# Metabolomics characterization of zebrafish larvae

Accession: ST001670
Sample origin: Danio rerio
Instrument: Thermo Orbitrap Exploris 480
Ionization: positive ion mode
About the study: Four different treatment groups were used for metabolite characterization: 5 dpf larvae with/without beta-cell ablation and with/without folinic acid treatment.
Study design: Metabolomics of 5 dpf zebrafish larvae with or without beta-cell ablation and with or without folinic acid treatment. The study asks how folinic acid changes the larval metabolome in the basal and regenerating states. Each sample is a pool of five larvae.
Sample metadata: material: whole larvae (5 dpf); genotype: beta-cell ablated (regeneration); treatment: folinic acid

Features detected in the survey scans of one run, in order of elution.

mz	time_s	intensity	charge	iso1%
127.033	373	1.6e5	-	-
88.022	373	1.6e5	-	-
239.070	373	1.6e5	-	-
289.139	373	1.5e5	-	-
127.073	373	1.4e5	-	-
402.285	373	1.4e5	-	-
362.208	373	1.2e5	-	-
258.054	373	1.2e5	-	-
416.152	373	1.1e5	-	-
485.236	373	1.0e5	-	-
269.150	373	9.8e4	-	-
240.144	373	9.3e4	-	-
139.050	374	8.6e5	1	7
371.193	374	7.7e5	1	16
216.044	374	5.3e5	-	-
172.072	374	2.9e5	-	-
182.102	374	2.7e5	-	-
344.075	374	2.7e5	-	-
187.057	374	2.6e5	-	-
176.092	374	2.0e5	-	-
330.130	374	1.6e5	-	-
370.086	374	1.4e5	-	-
252.038	374	1.0e5	-	-
156.077	375	5.7e5	-	-
262.038	375	4.2e5	-	-
457.145	375	3.6e5	-	-
704.274	375	3.3e5	-	-
399.260	375	2.5e5	1	27
292.049	375	2.4e5	-	-
630.346	375	1.8e5	-	-
302.117	375	1.7e5	-	-
333.123	375	1.5e5	-	-
489.231	375	1.4e5	-	-
165.076	375	1.3e5	-	-
365.192	375	1.2e5	-	-
72.026	375	1.2e5	-	-
203.103	375	1.1e5	-	-
498.406	375	1.1e5	-	-
332.108	375	8.9e4	-	-
86.729	375	8.9e4	-	-
159.058	375	7.5e5	-	-
267.134	375	6.3e5	1	25
281.161	375	4.5e5	1	18
379.159	375	4.5e5	1	16
192.069	375	4.4e5	-	-
402.358	375	3.3e5	1	29
319.246	375	3.0e5	-	-
416.250	375	2.8e5	-	-
255.134	375	2.6e5	-	-
219.097	375	2.5e5	-	-
443.287	375	2.4e5	-	-
508.277	375	2.3e5	-	-
284.331	375	2.1e5	-	-
372.347	375	2.0e5	-	-
316.223	375	1.9e5	-	-
212.067	375	1.8e5	-	-
275.171	375	1.7e5	-	-
304.300	375	1.6e5	-	-
301.096	375	1.4e5	-	-
330.337	375	1.4e5	-	-
310.083	375	1.3e5	-	-
158.067	375	1.2e5	-	-
258.169	375	1.2e5	-	-
428.374	375	1.1e5	-	-
542.356	375	1.1e5	1	57
329.128	375	1.1e5	-	-
391.208	375	1.1e5	-	-
209.201	375	1.1e5	-	-
326.182	375	9.8e4	-	-
350.173	375	8.6e4	-	-
575.311	375	8.5e4	-	-
374.204	375	8.5e4	-	-
342.239	376	6.5e5	1	19
196.064	376	5.1e5	-	-
377.146	376	4.0e5	1	22
312.155	376	3.8e5	-	-
227.103	376	2.7e5	-	-
299.105	376	2.7e5	-	-
304.226	376	2.6e5	-	-
373.245	376	1.7e5	-	-
459.130	376	1.1e5	-	-
306.144	376	1.1e5	-	-
336.068	376	1.1e5	-	-
213.160	376	9.1e4	-	-
201.087	376	8.7e4	-	-
476.251	377	4.3e5	1	28
332.218	377	3.6e5	-	-
252.073	377	3.3e5	-	-
275.143	377	3.1e5	-	-
252.123	377	2.9e5	-	-
362.287	377	2.3e5	-	-
200.092	377	2.1e5	-	-
236.139	377	1.9e5	-	-
168.072	377	1.7e5	-	-
261.154	377	1.5e5	-	-
431.105	377	1.4e5	-	-
267.153	377	1.3e5	-	-
254.122	377	1.2e5	-	-
452.350	377	1.1e5	-	-
345.138	377	1.1e5	-	-
350.260	377	9.6e4	-	-
338.171	377	9.0e4	-	-
318.301	377	8.8e4	-	-
234.062	377	8.6e4	-	-
455.240	377	8.5e4	-	-
224.082	377	6.6e5	1	12
183.186	377	2.9e5	-	-
286.311	377	2.0e5	-	-
452.421	377	1.9e5	-	-
226.097	377	1.8e5	-	-
275.160	377	1.5e5	-	-
261.145	377	1.1e5	-	-
226.118	377	1.0e5	-	-
257.034	377	9.8e4	-	-
182.081	377	8.2e4	-	-
387.260	378	7.4e5	1	24
263.139	378	5.1e5	1	14
188.128	378	5.0e5	-	-
288.192	378	4.1e5	-	-
274.274	378	3.2e5	1	16
272.186	378	3.1e5	-	-
318.202	378	3.1e5	-	-
221.096	378	2.4e5	-	-
459.282	378	2.1e5	-	-
426.406	378	1.7e5	-	-
397.129	378	1.6e5	-	-
325.321	378	1.4e5	-	-
439.292	378	1.3e5	-	-
352.124	378	9.8e4	-	-
425.229	378	8.5e4	-	-
268.011	378	8.3e4	-	-
294.145	379	8.7e5	1	15
229.182	379	4.1e5	-	-
396.802	379	1.3e5	2	61
224.057	379	1.1e5	-	-
413.276	379	1.1e5	-	-
430.389	379	9.6e4	-	-
409.243	379	9.1e4	-	-
341.353	379	1.5e5	-	-
355.369	380	5.1e5	1	21
328.223	380	4.5e5	1	14
112.051	380	3.0e5	-	-
213.116	380	3.0e5	-	-
296.158	380	2.6e5	-	-
292.129	380	2.6e5	-	-
251.106	380	2.5e5	-	-
202.038	380	1.6e5	-	-
290.171	380	1.3e5	-	-
381.384	380	1.1e5	-	-
230.059	380	9.3e4	-	-
408.122	381	2.8e5	-	-
205.071	381	1.9e5	-	-
199.144	381	1.5e5	-	-
410.129	381	1.3e5	-	-
252.109	381	1.3e5	-	-
411.131	381	8.9e4	-	-
412.209	381	8.8e4	-	-
253.118	382	8.5e5	-	-
363.166	382	4.2e5	1	20
389.149	382	3.9e5	1	16
174.185	382	3.6e5	-	-
315.127	382	2.2e5	-	-
314.207	382	2.1e5	1	24
546.488	382	1.8e5	1	45
385.245	382	1.4e5	-	-
245.177	382	1.3e5	-	-
283.140	382	9.7e4	-	-
346.055	382	9.7e4	-	-
260.222	382	9.1e4	-	-
247.094	382	4.2e5	1	17
280.129	382	4.0e5	-	-
403.198	382	3.3e5	1	23
270.120	382	1.6e5	-	-
304.212	382	1.5e5	-	-
305.113	382	1.1e5	-	-
152.047	382	1.1e5	-	-
306.049	382	9.9e4	-	-
347.268	382	9.0e4	-	-
645.360	382	8.3e4	-	-
245.092	383	3.6e5	1	19
283.129	383	2.8e5	-	-
156.636	383	2.3e5	-	-
285.156	383	1.3e5	-	-
312.265	383	1.2e5	-	-
854.567	383	8.4e4	1	36
258.124	384	4.9e5	1	12
229.110	384	4.2e5	-	-
345.192	384	1.2e5	-	-
307.096	384	8.8e4	-	-
276.070	385	3.5e5	-	-
359.229	385	1.5e5	-	-
202.021	385	1.1e5	-	-
230.129	386	7.9e5	1	14
85.076	386	4.3e5	-	-
124.087	386	3.1e5	-	-
156.152	386	2.3e5	-	-
162.046	386	1.6e5	-	-
86.096	386	1.5e5	-	-
288.142	386	1.2e5	-	-
828.551	386	5.5e5	1	54
237.123	386	4.1e5	1	14
429.271	386	2.2e5	1	21
328.134	386	1.9e5	-	-
299.105	386	1.6e5	-	-
306.152	386	1.2e5	-	-
227.070	386	9.9e4	-	-
429.100	386	9.7e4	-	-
259.086	387	7.3e5	-	-
214.163	387	3.2e5	-	-
136.062	387	2.7e5	-	-
302.196	387	2.1e5	-	-
186.058	387	1.0e5	-	-
675.372	387	9.4e4	1	42
227.064	388	2.0e5	-	-
167.011	388	1.8e5	-	-
337.143	388	1.5e5	-	-
404.145	388	1.1e5	-	-
209.104	388	1.1e5	-	-
153.139	388	9.7e4	-	-
274.055	388	3.3e5	-	-
234.062	388	2.5e5	-	-
206.067	388	1.6e5	-	-
247.167	388	1.3e5	-	-
274.238	388	1.1e5	-	-
474.198	388	8.5e4	-	-
274.105	389	7.8e5	1	8
296.087	389	7.3e5	1	6
269.088	389	7.0e5	1	10
291.070	389	6.6e5	1	10
305.092	389	2.9e5	-	-
300.075	389	2.4e5	-	-
159.146	389	1.2e5	-	-
307.044	389	1.2e5	-	-
312.061	389	1.2e5	-	-
269.098	389	9.0e4	-	-
273.102	389	8.7e4	-	-
130.050	389	8.3e4	-	-
137.046	390	9.0e5	1	7
299.096	390	8.6e5	1	17
244.108	390	6.9e5	1	12
283.110	390	2.9e5	-	-
278.093	390	2.5e5	-	-
268.089	390	1.6e5	-	-
145.047	390	1.3e5	-	-
71.031	390	8.5e4	-	-
302.150	390	7.5e5	1	19
198.105	390	3.9e5	-	-
246.145	390	3.0e5	-	-
300.116	390	2.1e5	-	-
187.108	390	2.1e5	-	-
234.145	390	1.0e5	-	-
210.103	390	9.9e4	-	-
172.060	390	9.7e4	-	-
220.087	391	4.7e5	-	-
244.129	391	1.8e5	-	-
149.628	391	1.7e5	-	-
442.119	391	1.1e5	-	-
447.136	391	1.1e5	-	-
425.154	391	1.0e5	-	-
178.123	391	1.0e5	-	-
367.143	391	9.0e4	-	-
314.161	392	4.8e5	1	18
294.145	392	1.4e5	-	-
298.249	392	1.4e5	-	-
304.111	392	1.3e5	-	-
192.159	392	9.5e4	-	-
89.107	392	1.7e5	-	-
129.066	392	1.2e5	-	-
170.129	392	9.7e4	-	-
400.119	392	9.7e4	-	-
420.138	392	8.9e4	-	-
102.128	392	8.7e4	-	-
186.112	393	7.6e5	1	11
300.181	393	1.3e5	-	-
262.130	393	9.3e4	-	-
153.054	394	7.1e5	-	-
273.121	394	2.3e5	-	-
268.129	394	2.2e5	-	-
210.110	394	2.1e5	-	-
163.109	394	2.1e5	-	-
761.456	394	1.8e5	1	36
153.041	394	1.2e5	-	-
196.021	394	1.2e5	-	-
637.189	394	1.2e5	-	-
162.059	394	6.8e5	-	-
190.013	394	6.6e5	1	5
168.052	394	3.5e5	-	-
197.115	394	3.1e5	-	-
655.183	394	2.4e5	1	24
760.223	394	1.9e5	-	-
265.075	394	1.9e5	-	-
202.180	394	1.0e5	-	-
184.041	394	9.9e4	-	-
210.062	394	8.9e4	-	-
759.220	394	8.5e4	-	-
219.134	395	4.1e5	1	10
387.112	395	3.2e5	1	17
357.177	395	2.7e5	-	-
394.197	395	1.0e5	-	-
175.036	395	9.5e4	-	-
161.055	395	9.2e4	-	-
261.145	395	9.2e4	-	-
244.154	396	5.3e5	1	16
194.118	396	2.3e5	-	-
283.129	396	1.4e5	-	-
279.180	396	1.3e5	-	-
188.176	396	1.0e5	-	-
154.138	396	3.7e5	-	-
526.153	396	1.4e5	1	21
218.081	396	1.1e5	-	-
192.138	396	9.0e4	-	-
389.141	397	3.0e5	1	17
235.108	397	2.0e5	-	-
374.254	397	1.1e5	-	-
343.086	397	1.0e5	-	-
356.147	398	4.6e5	1	18
411.125	398	4.1e5	1	20
345.102	398	3.1e5	1	20
526.176	398	2.4e5	1	33
181.055	398	1.4e5	-	-
200.197	398	1.0e5	-	-
297.081	398	9.6e4	-	-
306.049	398	8.8e4	-	-
289.176	398	8.6e4	-	-
282.156	398	8.6e5	1	13
402.130	398	5.9e5	1	20
213.187	398	2.9e5	-	-
124.024	398	1.2e5	-	-
373.154	398	8.7e4	-	-
202.034	399	4.2e5	-	-
158.084	399	4.0e5	-	-
157.076	399	3.2e5	-	-
238.081	399	1.4e5	-	-
111.092	399	8.5e4	-	-
228.080	400	5.6e5	1	12
156.040	400	3.1e5	-	-
146.060	400	2.7e5	1	12
198.062	400	2.2e5	-	-
72.081	400	1.9e5	-	-
221.092	400	1.7e5	-	-
206.094	400	1.4e5	-	-
219.076	400	1.3e5	-	-
170.060	400	1.2e5	-	-
160.076	400	1.1e5	-	-
130.065	400	1.0e5	-	-
346.055	400	1.0e5	-	-
144.081	400	9.9e4	-	-
283.151	400	9.3e4	-	-
200.104	400	8.3e4	-	-
160.037	401	2.2e5	-	-
314.208	401	1.8e5	-	-
218.128	401	1.8e5	-	-
296.149	401	1.4e5	-	-
320.084	401	9.0e4	-	-
166.073	401	1.7e5	-	-
497.163	402	6.1e5	1	21
220.083	402	5.4e5	1	12
239.090	402	3.5e5	-	-
475.180	402	3.0e5	-	-
403.172	402	1.5e5	-	-
262.119	402	1.3e5	-	-
197.111	402	8.7e4	-	-
86.096	403	2.9e5	-	-
307.144	403	1.5e5	-	-
194.067	403	9.7e4	-	-
228.098	403	8.9e4	-	-
388.135	403	8.8e4	-	-
178.134	403	5.5e5	-	-
176.113	403	5.5e5	-	-
149.060	403	4.0e5	-	-
716.206	403	1.6e5	-	-
441.136	403	1.5e5	-	-
174.112	403	1.2e5	-	-
430.162	403	1.1e5	-	-
261.072	403	1.0e5	-	-
248.077	403	9.5e4	-	-
715.203	403	8.5e4	-	-
301.096	403	8.3e4	-	-
239.113	404	2.2e5	-	-
167.083	404	2.1e5	-	-
167.084	404	2.0e5	-	-
359.125	404	1.8e5	1	29
103.054	404	1.7e5	-	-
131.049	404	1.5e5	-	-
274.176	404	1.3e5	-	-
408.180	404	1.1e5	-	-
519.220	405	4.9e5	1	24
379.149	405	1.3e5	-	-
94.045	405	1.0e5	-	-
190.086	405	9.8e4	-	-
369.112	405	8.4e4	-	-
112.051	405	3.2e5	-	-
95.115	405	2.7e5	-	-
335.128	405	1.4e5	-	-
505.175	405	1.0e5	-	-
210.050	405	9.8e4	-	-
499.200	405	9.6e4	-	-
181.060	405	8.4e4	-	-
196.047	405	8.4e4	-	-
278.096	406	5.1e5	-	-
